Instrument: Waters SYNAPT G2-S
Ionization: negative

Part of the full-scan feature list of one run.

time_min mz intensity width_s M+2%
5.54 178.933 7.4e2 38 -
5.54 173.082 4.7e2 8 -
5.54 176.929 3.7e2 53 -
5.54 229.940 3.1e2 10 -
5.54 250.965 3.0e2 30 -
5.54 340.866 2.6e2 53 -
5.54 589.900 2.3e2 56 -
5.54 806.790 2.3e2 16 -
5.54 390.896 2.3e2 14 -
5.54 252.938 2.2e2 22 -
5.56 304.914 1.2e3 167 -
5.56 392.888 3.4e2 8 -
5.56 670.814 2.8e2 37 -
5.58 158.979 4.0e2 38 -
5.58 420.905 3.2e2 32 -
5.58 578.868 2.5e2 25 -
5.58 148.956 2.2e2 4 -
5.58 422.913 2.1e2 12 -
5.59 442.891 2.7e2 18 -
5.61 360.913 9.2e2 107 -
5.61 300.906 3.8e2 13 -
5.61 654.829 3.4e2 10 -
5.63 160.893 2.7e2 16 -
5.63 562.898 2.4e2 21 -
5.63 494.911 2.4e2 49 -
5.63 254.926 2.3e2 9 -
5.63 489.802 2.3e2 28 -
5.63 760.815 2.3e2 11 -
5.63 451.882 2.3e2 6 -
5.63 452.879 2.1e2 36 -
5.66 792.856 2.3e2 25 -
5.66 226.966 2.1e2 49 -
5.68 592.874 6.7e2 13 -
5.68 724.871 4.6e2 61 -
5.68 322.902 4.0e2 10 -
5.68 602.859 3.1e2 19 -
5.68 529.789 2.5e2 16 -
5.68 317.880 2.2e2 14 -
5.68 303.846 2.1e2 31 -
5.71 508.875 4.1e2 30 -
5.71 521.912 2.7e2 29 -
5.71 732.817 2.5e2 12 -
5.71 238.869 2.4e2 13 -
5.71 196.921 2.4e2 15 -
5.72 602.832 3.4e2 10 -
5.72 272.880 2.6e2 9 -
5.72 519.870 2.6e2 10 -
5.72 521.916 2.2e2 12 -
5.76 426.922 5.5e2 14 -
5.76 244.887 3.9e2 49 -
5.76 556.879 2.9e2 16 -
5.78 211.908 3.3e2 14 -
5.78 254.926 2.7e2 24 -
5.78 104.954 2.6e2 68 -
5.78 176.960 2.5e2 41 -
5.78 160.977 2.3e2 13 -
5.79 534.879 4.6e2 16 -
5.79 252.937 3.2e2 14 -
5.79 498.826 2.8e2 23 -
5.81 157.087 4.7e2 17 -
5.81 496.883 2.6e2 17 -
5.81 351.252 2.6e2 28 -
5.81 322.861 2.4e2 11 -
5.83 225.075 3.4e2 13 -
5.84 430.835 3.2e2 9 -
5.84 181.977 3.0e2 6 -
5.84 322.895 2.7e2 24 -
5.89 324.863 2.4e2 30 -
5.89 528.826 2.2e2 36 -
5.89 776.778 2.2e2 10 -
5.91 354.925 2.9e2 23 -
5.91 648.827 2.7e2 15 -
5.91 134.960 2.2e2 29 -
5.92 453.926 3.9e2 24 -
5.94 602.823 3.6e2 14 -
5.94 284.267 3.0e2 27 -
5.94 482.852 2.6e2 30 -
5.94 284.929 2.5e2 12 -
5.94 216.943 2.3e2 15 -
5.96 208.961 5.3e2 23 -
5.96 466.888 5.2e2 28 -
5.96 137.024 4.3e2 18 -
5.96 502.904 3.7e2 14 -
5.96 271.874 3.1e2 34 -
5.96 407.848 3.0e2 10 -
5.96 318.954 2.9e2 6 -
5.96 566.814 2.8e2 4 -
5.96 351.249 2.8e2 18 -
5.96 490.805 2.3e2 25 -
5.98 254.908 2.8e2 27 -
5.98 146.939 2.5e2 23 -
5.99 434.916 5.0e2 28 -
5.99 176.952 2.2e2 12 -
6.01 144.045 5.2e2 9 -
6.01 159.894 4.0e2 6 -
6.01 368.889 2.4e2 33 -
6.03 162.956 2.2e2 52 -
6.03 475.838 2.1e2 6 -
6.04 190.928 3.0e2 56 -
6.04 360.974 2.9e2 87 -
6.04 796.833 2.7e2 37 -
6.04 195.910 2.5e2 13 -
6.04 239.091 2.2e2 26 -
6.07 666.256 4.0e2 5 -
6.09 102.957 5.1e2 47 -
6.09 157.012 4.6e2 24 -
6.09 352.919 4.0e2 14 -
6.09 196.921 2.2e2 28 -
6.09 451.884 2.1e2 12 -
6.11 284.931 3.0e2 27 -
6.11 170.944 3.0e2 9 -
6.11 376.885 2.5e2 8 -
6.11 176.960 2.4e2 21 -
6.12 240.929 3.7e2 10 -
6.12 240.871 3.1e2 20 -
6.12 528.850 2.9e2 16 -
6.12 790.816 2.6e2 36 -
6.12 160.976 2.3e2 25 -
6.12 626.872 2.2e2 18 -
6.14 528.857 3.1e2 25 -
6.16 534.843 4.6e2 8 -
6.16 292.987 3.5e2 36 -
6.16 232.915 2.9e2 9 -
6.18 475.834 2.1e2 12 -
6.18 558.888 2.1e2 9 -
6.19 321.859 2.5e2 11 -
6.21 160.040 2.7e2 17 -
6.21 722.828 2.7e2 33 -
6.21 225.112 2.5e2 12 -
6.21 692.831 2.4e2 15 -
6.23 596.848 4.2e2 24 -
6.23 358.936 2.8e2 10 -
6.23 271.061 2.8e2 7 -
6.26 351.251 2.8e2 40 -
6.26 226.878 2.8e2 32 -
6.27 514.247 1.4e3 3 -
6.27 323.219 2.8e2 25 -
6.29 660.861 4.2e2 12 -
6.29 273.061 4.1e2 17 -
6.29 416.894 2.6e2 18 -
6.29 475.010 2.5e2 4 -
6.31 125.097 7.5e2 6 -
6.31 413.040 6.0e2 5 -
6.31 339.038 3.8e2 4 -
6.31 481.027 3.5e2 7 -
6.31 510.882 2.4e2 14 -
6.31 136.936 2.2e2 8 -
6.32 345.055 9.2e2 6 -
6.32 169.087 3.6e2 5 -
6.32 157.087 3.1e2 6 -
6.32 300.908 2.6e2 22 -
6.34 576.864 3.8e2 6 -
6.34 292.891 3.3e2 37 -
6.34 301.035 3.0e2 6 -
6.36 175.098 1.2e3 4 -
6.36 243.085 8.3e2 4 -
6.36 442.893 3.7e2 7 -
6.36 196.984 2.3e2 10 -
6.36 178.051 2.2e2 23 -
6.36 521.911 2.2e2 21 -
6.38 360.239 7.2e2 4 -
6.38 885.553 3.5e2 11 -
6.38 170.944 2.4e2 9 -
6.39 281.139 1.3e3 6 -
6.39 255.233 8.5e2 63 -
6.39 621.435 3.2e2 29 -
6.39 376.905 2.9e2 14 -
6.39 835.528 2.3e2 7 -
6.39 216.944 2.1e2 14 -
6.41 544.260 6.0e2 5 -
6.41 385.938 3.4e2 16 -
6.44 640.229 1.2e3 5 -
6.44 916.186 7.7e2 6 -
6.44 776.201 6.9e2 5 -
6.44 672.241 6.5e2 5 -
6.44 642.228 4.3e2 5 -
6.44 668.224 2.4e2 5 -
6.46 626.297 1.4e3 5 -
6.46 734.213 1.3e3 5 -
6.46 599.259 1.2e3 6 -
6.46 515.347 9.6e2 5 -
6.46 614.208 7.0e2 5 -
6.46 984.173 5.1e2 5 -
6.46 636.187 4.7e2 7 -
6.46 740.233 4.5e2 5 -
6.46 515.509 4.2e2 5 -
6.46 1058.179 4.1e2 5 -
6.46 750.183 3.1e2 5 -
6.47 708.214 9.8e2 8 -
6.47 803.206 4.7e2 5 -
6.47 604.253 4.0e2 5 -
6.47 991.198 3.5e2 5 -
6.47 514.811 2.6e2 5 -
6.51 660.863 2.6e2 10 -
6.52 102.957 5.5e2 62 -
6.52 292.986 4.2e2 3 -
6.52 292.893 2.5e2 8 -
6.52 125.097 2.2e2 14 -
6.52 444.893 2.2e2 12 -
6.54 580.255 9.2e2 4 -
6.54 534.878 2.9e2 17 -
6.54 528.860 2.7e2 6 -
6.54 293.103 2.2e2 13 -
6.56 656.881 4.9e2 14 -
6.56 466.853 3.3e2 35 -
6.56 512.852 3.3e2 14 -
6.56 352.920 3.3e2 21 -
6.56 596.846 2.8e2 16 -
6.56 430.839 2.6e2 33 -
6.56 230.957 2.5e2 10 -
6.56 618.826 2.3e2 13 -
6.56 156.895 2.3e2 78 -
6.56 159.103 2.1e2 33 -
6.58 154.947 1.0e3 143 -
6.58 262.928 3.9e2 5 -
6.58 374.906 3.5e2 15 -
6.58 196.025 3.3e2 15 -
6.59 317.951 5.0e2 10 -
6.59 550.840 2.4e2 22 -
6.59 277.068 2.2e2 8 -
6.62 514.892 9.9e2 37 -
6.62 134.007 6.0e2 5 -
6.62 279.903 5.9e2 5 -
6.62 502.904 3.5e2 14 -
6.62 244.887 3.0e2 39 -
6.62 233.925 2.2e2 7 -
6.64 214.914 3.8e2 7 -
6.64 508.874 3.0e2 13 -
6.64 339.872 3.0e2 8 -
6.64 213.963 2.9e2 37 -
6.64 176.959 2.9e2 11 -
6.64 118.966 2.6e2 61 -
6.66 309.101 6.1e2 5 -
6.66 583.279 4.1e2 10 -
6.66 284.268 2.8e2 39 -
6.66 416.894 2.5e2 10 -
6.66 588.268 2.3e2 4 -
6.66 811.532 2.3e2 13 -
6.67 308.099 4.5e2 23 -
6.67 253.051 3.9e2 4 -
6.67 218.982 3.4e2 13 -
6.67 375.166 2.9e2 8 -
6.67 303.235 2.3e2 11 -
6.67 376.907 2.1e2 20 -
6.69 255.113 4.3e2 15 -
6.69 113.989 3.8e2 16 -
6.69 650.865 3.7e2 38 -
6.69 556.257 3.5e2 5 -
6.69 323.221 2.7e2 10 -
6.69 273.125 2.6e2 8 -
6.69 279.124 2.5e2 12 -
6.69 274.884 2.3e2 5 -
6.69 664.835 2.3e2 18 -
6.69 648.827 2.2e2 9 -
6.71 285.041 6.7e2 10 -
6.71 193.085 4.7e2 11 -
6.71 301.060 2.9e2 19 -
6.71 256.911 2.8e2 25 -
6.71 170.944 2.2e2 9 -
6.71 237.872 2.2e2 16 -
6.71 250.964 2.1e2 26 -
6.72 240.093 4.2e2 4 -
6.72 434.918 3.9e2 21 -
6.72 290.949 3.7e2 19 -
6.72 660.861 2.7e2 52 -
6.72 221.118 2.5e2 22 -
6.74 273.062 9.8e2 19 -
6.74 232.924 9.1e2 40 -
6.74 304.612 3.6e2 16 -
6.74 398.901 3.4e2 33 -
6.74 307.078 3.4e2 15 -
6.74 240.930 2.8e2 39 -
6.74 255.053 2.6e2 7 -
6.74 176.930 2.6e2 20 -
6.74 857.506 2.4e2 10 -
6.74 349.238 2.3e2 6 -
6.74 443.055 2.3e2 10 -
6.76 239.090 9.8e2 15 -
6.76 257.082 4.4e2 11 -
6.76 375.065 3.1e2 13 -
6.76 284.931 3.1e2 48 -
6.76 443.050 2.6e2 8 -
6.76 282.252 2.3e2 31 -
6.78 285.039 5.5e2 13 -
6.78 254.906 2.5e2 14 -
6.78 237.112 2.5e2 10 -
6.80 586.857 6.3e2 12 -
6.80 226.964 2.7e2 11 -
6.82 283.027 3.0e2 11 -
6.82 209.119 2.7e2 20 -
6.82 887.572 2.5e2 8 -
6.82 232.914 2.4e2 12 -
6.82 684.208 2.2e2 10 -
6.84 315.051 3.9e2 5 -
6.84 313.120 2.6e2 18 -
6.84 261.113 2.6e2 19 -
6.84 156.895 2.5e2 14 -
6.84 521.914 2.2e2 20 -
6.86 628.247 1.3e3 4 -
6.86 201.113 1.2e3 4 -
6.86 223.095 1.2e3 4 -
6.86 696.233 1.1e3 5 -
6.86 258.918 2.8e2 24 -
6.86 178.949 2.6e2 13 -
6.86 499.207 2.4e2 6 -
6.87 265.145 2.2e2 20 -
6.89 572.241 1.6e3 3 -
6.89 291.086 2.4e2 7 -
6.91 303.087 1.5e3 5 -
6.91 922.204 1.2e3 5 -
6.91 536.264 1.0e3 5 -
6.91 388.911 3.6e2 8 -
6.91 214.912 2.8e2 18 -
6.91 167.107 2.1e2 12 -
6.92 301.128 3.4e2 20 -
6.92 87.009 2.6e2 18 -
6.92 722.831 2.4e2 41 -
6.92 618.831 2.3e2 14 -
6.94 295.115 3.2e2 7 -
6.94 118.967 2.9e2 9 -
6.94 221.119 2.2e2 12 -
6.96 251.094 5.0e2 5 -
6.96 398.866 4.8e2 35 -
6.96 466.889 3.4e2 34 -
6.96 365.197 2.2e2 13 -
6.96 724.869 2.2e2 20 -
6.99 578.241 6.4e2 4 -
6.99 116.929 2.4e2 45 -
7.00 496.273 1.4e3 7 -
7.00 434.916 3.0e2 15 -
7.00 444.865 2.9e2 11 -
7.00 361.200 2.6e2 19 -
7.00 176.930 2.4e2 12 -
7.00 544.256 2.1e2 9 -
7.02 887.567 6.5e2 5 -
7.02 524.886 4.9e2 31 -
7.02 292.890 3.4e2 13 -
7.02 300.911 3.0e2 30 -
7.02 442.894 2.9e2 34 -
7.02 832.599 2.6e2 19 -
7.02 564.261 2.4e2 7 -
7.02 508.873 2.2e2 6 -
7.04 283.111 3.5e2 12 -
7.04 398.899 3.4e2 17 -
7.04 808.513 3.0e2 9 -
7.04 183.104 2.4e2 5 -
7.04 170.944 2.4e2 18 -
7.04 131.969 2.2e2 7 -
7.04 275.170 2.1e2 12 -
7.06 239.090 1.1e3 5 -
7.06 228.161 5.6e2 3 -
7.06 375.064 5.2e2 4 -
7.06 680.618 3.2e2 17 -
7.06 301.062 2.2e2 6 -
7.07 273.076 6.3e2 9 -
7.07 289.608 4.5e2 13 -
7.07 652.587 3.5e2 15 -
7.07 443.053 3.0e2 5 -
7.07 148.900 2.9e2 29 -
7.07 323.219 2.6e2 32 -
7.07 305.125 2.5e2 16 -
7.07 372.902 2.4e2 12 -
7.07 213.964 2.2e2 11 -
7.09 235.099 4.1e2 7 -
7.09 830.588 3.1e2 21 -
7.09 615.332 2.3e2 14 -
7.11 398.880 7.2e2 16 -
7.11 223.914 4.3e2 5 -
7.11 326.904 3.1e2 24 -
7.12 233.966 1.2e3 5 -
7.12 169.971 8.7e2 7 -
7.12 509.218 7.8e2 6 -
7.12 164.971 6.5e2 5 -
7.12 102.035 6.0e2 5 -
7.12 166.332 5.1e2 5 -
7.12 358.937 4.9e2 5 -
7.12 363.923 4.0e2 6 -
7.12 166.280 2.8e2 6 -
7.12 314.910 2.4e2 9 -
7.12 900.490 2.1e2 8 -
7.14 370.942 1.3e3 5 -
7.14 287.611 9.6e2 11 -
7.14 166.293 5.6e2 5 -
7.14 656.884 5.4e2 12 -
7.14 166.315 4.2e2 6 -
7.14 311.931 3.4e2 10 -
7.14 361.892 3.0e2 5 -
7.14 294.601 2.7e2 21 -
7.14 728.849 2.5e2 18 -
7.14 166.321 2.4e2 7 -
7.17 283.108 4.4e2 15 -
7.17 309.101 2.7e2 15 -
7.17 226.966 2.4e2 13 -
7.17 352.920 2.1e2 17 -
7.19 249.963 5.1e2 17 -
7.19 366.929 4.4e2 15 -
7.19 240.911 3.5e2 18 -
7.19 654.844 3.0e2 14 -
7.19 262.927 3.0e2 20 -
7.19 453.923 2.5e2 16 -
